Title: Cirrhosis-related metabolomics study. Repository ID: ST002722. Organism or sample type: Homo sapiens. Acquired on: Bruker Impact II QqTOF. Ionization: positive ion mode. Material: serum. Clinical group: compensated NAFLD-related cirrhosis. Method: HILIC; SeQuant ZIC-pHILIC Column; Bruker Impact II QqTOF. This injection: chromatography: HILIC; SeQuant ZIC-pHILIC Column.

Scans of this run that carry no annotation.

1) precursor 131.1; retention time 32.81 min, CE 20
mz_array = [86.1, 89.1]
intensity_array = [100, 23]

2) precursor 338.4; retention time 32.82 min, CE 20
mz_array = [90.1, 338.3]
intensity_array = [100, 99]

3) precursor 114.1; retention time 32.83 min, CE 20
mz_array = [70.1, 114.1]
intensity_array = [100, 97]

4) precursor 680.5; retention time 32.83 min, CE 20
mz_array = [607.4, 608.4, 663.5, 664.5, 665.5]
intensity_array = [17, 13, 100, 49, 12]

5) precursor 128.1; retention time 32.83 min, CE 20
mz_array = [93.1]
intensity_array = [100]

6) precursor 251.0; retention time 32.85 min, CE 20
mz_array = [197.0, 224.0, 242.0, 251.0]
intensity_array = [69, 100, 95, 69]

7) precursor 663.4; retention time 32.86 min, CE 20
mz_array = [663.5]
intensity_array = [100]

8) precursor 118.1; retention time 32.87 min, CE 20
mz_array = [70.1, 72.1]
intensity_array = [22, 100]

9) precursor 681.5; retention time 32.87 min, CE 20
mz_array = [607.4, 663.5, 664.5, 665.5]
intensity_array = [19, 100, 56, 16]

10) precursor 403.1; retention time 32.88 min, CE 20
mz_array = [385.1, 403.1]
intensity_array = [62, 100]

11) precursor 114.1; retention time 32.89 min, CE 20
mz_array = [70.1, 114.1]
intensity_array = [100, 86]

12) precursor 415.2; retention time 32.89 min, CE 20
mz_array = [119.1, 135.1]
intensity_array = [100, 31]

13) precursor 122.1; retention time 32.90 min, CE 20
mz_array = [122.1]
intensity_array = [100]

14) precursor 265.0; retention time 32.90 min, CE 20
mz_array = [224.0, 242.0, 251.0, 252.0]
intensity_array = [72, 46, 100, 24]

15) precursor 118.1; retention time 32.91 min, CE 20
mz_array = [72.1]
intensity_array = [100]

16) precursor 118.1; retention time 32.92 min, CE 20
mz_array = [70.1, 72.1]
intensity_array = [17, 100]

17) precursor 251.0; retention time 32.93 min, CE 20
mz_array = [197.0, 224.0, 242.0, 251.0]
intensity_array = [63, 100, 89, 57]

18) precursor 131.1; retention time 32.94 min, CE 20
mz_array = [84.1, 86.1, 131.1]
intensity_array = [22, 100, 19]

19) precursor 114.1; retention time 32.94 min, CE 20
mz_array = [70.1, 114.1]
intensity_array = [100, 75]

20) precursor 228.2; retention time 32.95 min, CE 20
mz_array = [67.1, 69.1, 81.1, 83.1, 95.1, 109.1]
intensity_array = [41, 33, 40, 32, 100, 31]

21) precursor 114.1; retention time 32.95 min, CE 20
mz_array = [70.1, 114.1]
intensity_array = [60, 100]

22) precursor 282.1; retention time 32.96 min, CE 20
mz_array = [73.0, 282.1]
intensity_array = [100, 80]

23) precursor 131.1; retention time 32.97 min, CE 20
mz_array = [84.1, 86.1, 89.1]
intensity_array = [24, 100, 29]

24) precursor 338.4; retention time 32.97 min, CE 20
mz_array = [90.1, 338.4]
intensity_array = [100, 92]

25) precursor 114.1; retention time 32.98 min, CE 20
mz_array = [70.1, 114.1]
intensity_array = [100, 96]

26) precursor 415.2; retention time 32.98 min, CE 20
mz_array = [119.1, 135.1]
intensity_array = [100, 28]

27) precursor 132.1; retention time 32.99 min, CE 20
mz_array = [86.1]
intensity_array = [100]

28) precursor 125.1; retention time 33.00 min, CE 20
mz_array = [125.1]
intensity_array = [100]

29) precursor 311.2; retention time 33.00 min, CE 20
mz_array = [91.1, 311.2]
intensity_array = [100, 50]

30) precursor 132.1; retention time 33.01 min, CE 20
mz_array = [86.1]
intensity_array = [100]

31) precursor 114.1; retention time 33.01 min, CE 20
mz_array = [70.1, 114.1]
intensity_array = [74, 100]

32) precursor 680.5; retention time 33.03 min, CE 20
mz_array = [607.4, 608.4, 663.5, 664.5, 665.5]
intensity_array = [20, 12, 100, 51, 12]

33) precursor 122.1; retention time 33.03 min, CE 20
mz_array = [122.1]
intensity_array = [100]

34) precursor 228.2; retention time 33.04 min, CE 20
mz_array = [67.1, 81.1, 95.1, 109.1]
intensity_array = [35, 39, 100, 45]

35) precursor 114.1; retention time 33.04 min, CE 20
mz_array = [70.1, 114.1]
intensity_array = [100, 92]

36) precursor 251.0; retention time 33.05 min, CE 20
mz_array = [197.0, 224.0, 242.0, 251.0]
intensity_array = [65, 100, 92, 56]

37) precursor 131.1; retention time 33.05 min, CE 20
mz_array = [86.1]
intensity_array = [100]

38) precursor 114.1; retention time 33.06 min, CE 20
mz_array = [70.1, 114.1]
intensity_array = [82, 100]

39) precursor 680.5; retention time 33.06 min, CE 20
mz_array = [607.4, 608.4, 663.5, 664.5, 665.5]
intensity_array = [15, 12, 100, 43, 15]

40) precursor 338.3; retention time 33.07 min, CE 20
mz_array = [90.1, 338.3]
intensity_array = [81, 100]

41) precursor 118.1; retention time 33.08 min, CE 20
mz_array = [72.1]
intensity_array = [100]

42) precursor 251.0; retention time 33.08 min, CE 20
mz_array = [197.0, 224.0, 242.0, 251.0]
intensity_array = [39, 100, 81, 53]

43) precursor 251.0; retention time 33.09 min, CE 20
mz_array = [197.0, 224.0, 242.0, 251.0]
intensity_array = [49, 100, 99, 38]

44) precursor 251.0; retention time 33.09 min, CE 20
mz_array = [197.0, 224.0, 242.0, 251.0]
intensity_array = [52, 99, 100, 43]

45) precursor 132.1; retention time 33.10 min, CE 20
mz_array = [86.1]
intensity_array = [100]

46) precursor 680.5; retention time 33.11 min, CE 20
mz_array = [607.4, 608.4, 663.5, 664.5, 665.5]
intensity_array = [19, 9, 100, 52, 12]

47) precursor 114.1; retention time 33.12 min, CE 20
mz_array = [70.1, 114.1]
intensity_array = [100, 88]

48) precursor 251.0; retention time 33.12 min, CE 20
mz_array = [197.0, 224.0, 242.0, 251.0]
intensity_array = [71, 100, 95, 53]

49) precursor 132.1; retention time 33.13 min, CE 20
mz_array = [86.1, 89.1]
intensity_array = [100, 29]

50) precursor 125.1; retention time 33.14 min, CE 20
mz_array = [125.1]
intensity_array = [100]

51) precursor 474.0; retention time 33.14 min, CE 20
mz_array = [465.0, 474.0]
intensity_array = [90, 100]

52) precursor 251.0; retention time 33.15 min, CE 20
mz_array = [197.0, 224.0, 242.0, 251.0]
intensity_array = [58, 100, 99, 54]

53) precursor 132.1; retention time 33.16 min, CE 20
mz_array = [86.1]
intensity_array = [100]

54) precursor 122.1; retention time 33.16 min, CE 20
mz_array = [122.1]
intensity_array = [100]

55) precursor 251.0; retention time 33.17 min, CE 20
mz_array = [197.0, 224.0, 242.0, 251.0]
intensity_array = [52, 85, 100, 40]

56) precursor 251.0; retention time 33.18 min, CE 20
mz_array = [197.0, 224.0, 242.0, 251.0]
intensity_array = [62, 100, 77, 48]

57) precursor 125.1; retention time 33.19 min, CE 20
mz_array = [84.0, 125.1]
intensity_array = [75, 100]

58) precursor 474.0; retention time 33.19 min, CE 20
mz_array = [465.0, 474.0]
intensity_array = [77, 100]

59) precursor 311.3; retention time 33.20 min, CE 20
mz_array = [91.1, 311.2]
intensity_array = [100, 36]

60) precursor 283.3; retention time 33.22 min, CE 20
mz_array = [73.0]
intensity_array = [100]

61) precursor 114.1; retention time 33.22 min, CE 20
mz_array = [70.1, 114.1]
intensity_array = [50, 100]

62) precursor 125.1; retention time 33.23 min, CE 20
mz_array = [125.1]
intensity_array = [100]

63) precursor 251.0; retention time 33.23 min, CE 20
mz_array = [197.0, 224.0, 242.0, 251.0]
intensity_array = [75, 100, 79, 59]

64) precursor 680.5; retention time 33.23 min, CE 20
mz_array = [607.4, 663.5, 664.5, 665.5]
intensity_array = [29, 100, 61, 10]

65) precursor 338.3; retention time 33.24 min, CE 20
mz_array = [90.1, 338.3]
intensity_array = [100, 96]

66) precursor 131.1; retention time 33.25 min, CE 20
mz_array = [69.1, 86.1, 89.1, 131.1]
intensity_array = [17, 100, 21, 20]

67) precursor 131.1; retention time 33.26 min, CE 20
mz_array = [69.1, 86.1]
intensity_array = [19, 100]

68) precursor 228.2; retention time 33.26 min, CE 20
mz_array = [81.1, 83.1, 95.1, 109.1]
intensity_array = [55, 48, 100, 80]

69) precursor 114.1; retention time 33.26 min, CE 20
mz_array = [70.1, 114.1]
intensity_array = [92, 100]

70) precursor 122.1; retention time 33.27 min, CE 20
mz_array = [122.1]
intensity_array = [100]

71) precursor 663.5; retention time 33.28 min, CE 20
mz_array = [663.5]
intensity_array = [100]

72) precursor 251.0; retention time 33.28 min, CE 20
mz_array = [197.0, 224.0, 242.0, 251.0]
intensity_array = [45, 100, 77, 40]

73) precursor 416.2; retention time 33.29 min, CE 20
mz_array = [119.1]
intensity_array = [100]

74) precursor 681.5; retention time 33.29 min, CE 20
mz_array = [607.4, 663.5, 664.5, 665.5]
intensity_array = [24, 100, 52, 16]

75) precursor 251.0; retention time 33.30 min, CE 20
mz_array = [197.0, 224.0, 242.0, 251.0]
intensity_array = [74, 85, 100, 68]

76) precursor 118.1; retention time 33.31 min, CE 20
mz_array = [72.1]
intensity_array = [100]

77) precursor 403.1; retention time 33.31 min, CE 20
mz_array = [385.1, 403.1]
intensity_array = [66, 100]

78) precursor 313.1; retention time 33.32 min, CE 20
mz_array = [91.1, 149.0]
intensity_array = [100, 32]

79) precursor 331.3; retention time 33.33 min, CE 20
mz_array = [91.1]
intensity_array = [100]

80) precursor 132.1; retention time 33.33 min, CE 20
mz_array = [86.1]
intensity_array = [100]

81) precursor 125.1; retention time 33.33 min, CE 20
mz_array = [125.1]
intensity_array = [100]

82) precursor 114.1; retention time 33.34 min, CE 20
mz_array = [70.1, 114.1]
intensity_array = [100, 82]

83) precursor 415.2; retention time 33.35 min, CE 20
mz_array = [119.1]
intensity_array = [100]

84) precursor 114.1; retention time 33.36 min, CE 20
mz_array = [70.1, 114.1]
intensity_array = [64, 100]

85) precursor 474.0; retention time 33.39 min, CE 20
mz_array = [474.0]
intensity_array = [100]

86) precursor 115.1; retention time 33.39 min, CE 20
mz_array = [70.1, 72.1]
intensity_array = [76, 100]

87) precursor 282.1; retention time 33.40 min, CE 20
mz_array = [73.0, 282.1]
intensity_array = [84, 100]

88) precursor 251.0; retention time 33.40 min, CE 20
mz_array = [197.0, 224.0, 242.0, 251.0]
intensity_array = [45, 100, 95, 49]

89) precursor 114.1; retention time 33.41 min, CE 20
mz_array = [70.1, 114.1]
intensity_array = [94, 100]

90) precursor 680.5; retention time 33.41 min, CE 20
mz_array = [607.4, 608.4, 663.5, 664.5, 665.5]
intensity_array = [21, 8, 100, 45, 9]

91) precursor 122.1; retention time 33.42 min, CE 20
mz_array = [122.1]
intensity_array = [100]

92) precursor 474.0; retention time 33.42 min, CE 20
mz_array = [474.0]
intensity_array = [100]

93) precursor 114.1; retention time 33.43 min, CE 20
mz_array = [70.1, 114.1]
intensity_array = [100, 84]

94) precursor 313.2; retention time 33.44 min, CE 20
mz_array = [91.1, 149.0, 311.2]
intensity_array = [100, 20, 19]

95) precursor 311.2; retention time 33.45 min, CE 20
mz_array = [91.1, 149.0, 311.2]
intensity_array = [100, 62, 63]

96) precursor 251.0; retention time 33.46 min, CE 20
mz_array = [197.0, 224.0, 242.0, 251.0]
intensity_array = [55, 88, 100, 37]

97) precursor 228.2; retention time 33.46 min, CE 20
mz_array = [67.1, 81.1, 95.1, 109.1]
intensity_array = [30, 48, 100, 33]

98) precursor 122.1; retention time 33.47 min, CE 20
mz_array = [122.1]
intensity_array = [100]

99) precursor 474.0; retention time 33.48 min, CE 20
mz_array = [474.0]
intensity_array = [100]

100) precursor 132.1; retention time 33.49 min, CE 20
mz_array = [86.1]
intensity_array = [100]
